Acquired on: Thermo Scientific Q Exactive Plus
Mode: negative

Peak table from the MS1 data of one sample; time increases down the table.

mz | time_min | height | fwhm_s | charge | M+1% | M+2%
285.119 | 1.27 | 2.0e5 | 2 | - | - | -
248.078 | 1.27 | 1.9e5 | 7 | - | - | -
203.069 | 1.27 | 1.9e5 | 3 | - | - | -
276.109 | 1.27 | 1.9e5 | 3 | - | - | -
246.062 | 1.27 | 1.9e5 | 3 | - | - | -
232.083 | 1.27 | 1.9e5 | 3 | - | - | -
305.136 | 1.27 | 1.9e5 | 3 | - | - | -
292.068 | 1.27 | 1.8e5 | 2 | - | - | -
233.067 | 1.27 | 1.8e5 | 4 | - | - | -
355.089 | 1.27 | 1.8e5 | 3 | - | - | -
257.115 | 1.27 | 1.8e5 | 3 | - | - | -
272.089 | 1.27 | 1.7e5 | 3 | - | - | -
314.100 | 1.27 | 1.7e5 | 3 | - | - | -
424.091 | 1.27 | 1.7e5 | 2 | - | - | -
305.099 | 1.27 | 1.7e5 | 4 | - | - | -
299.100 | 1.27 | 1.6e5 | 3 | - | - | -
329.111 | 1.27 | 1.6e5 | 3 | - | - | -
318.131 | 1.27 | 1.6e5 | 3 | - | - | -
234.062 | 1.27 | 1.6e5 | 3 | - | - | -
171.041 | 1.27 | 1.6e5 | 10 | - | - | -
346.126 | 1.27 | 1.6e5 | 3 | - | - | -
245.078 | 1.27 | 1.5e5 | 3 | - | - | -
264.055 | 1.27 | 1.5e5 | 3 | - | - | -
276.073 | 1.27 | 1.5e5 | 3 | - | - | -
489.146 | 1.27 | 1.4e5 | 2 | - | - | -
353.110 | 1.27 | 1.4e5 | 4 | - | - | -
275.077 | 1.27 | 1.4e5 | 3 | - | - | -
330.131 | 1.27 | 1.4e5 | 3 | - | - | -
187.061 | 1.27 | 1.4e5 | 3 | - | - | -
216.088 | 1.27 | 1.4e5 | 3 | - | - | -
279.072 | 1.27 | 1.4e5 | 3 | - | - | -
283.104 | 1.27 | 1.4e5 | 4 | - | - | -
291.084 | 1.27 | 1.4e5 | 3 | - | - | -
404.167 | 1.27 | 1.3e5 | 3 | - | - | -
316.115 | 1.27 | 1.3e5 | 3 | - | - | -
269.088 | 1.27 | 1.3e5 | 4 | - | - | -
185.057 | 1.27 | 1.3e5 | 3 | - | - | -
395.131 | 1.27 | 1.3e5 | 3 | - | - | -
265.057 | 1.27 | 1.3e5 | 3 | - | - | -
235.046 | 1.27 | 1.2e5 | 5 | - | - | -
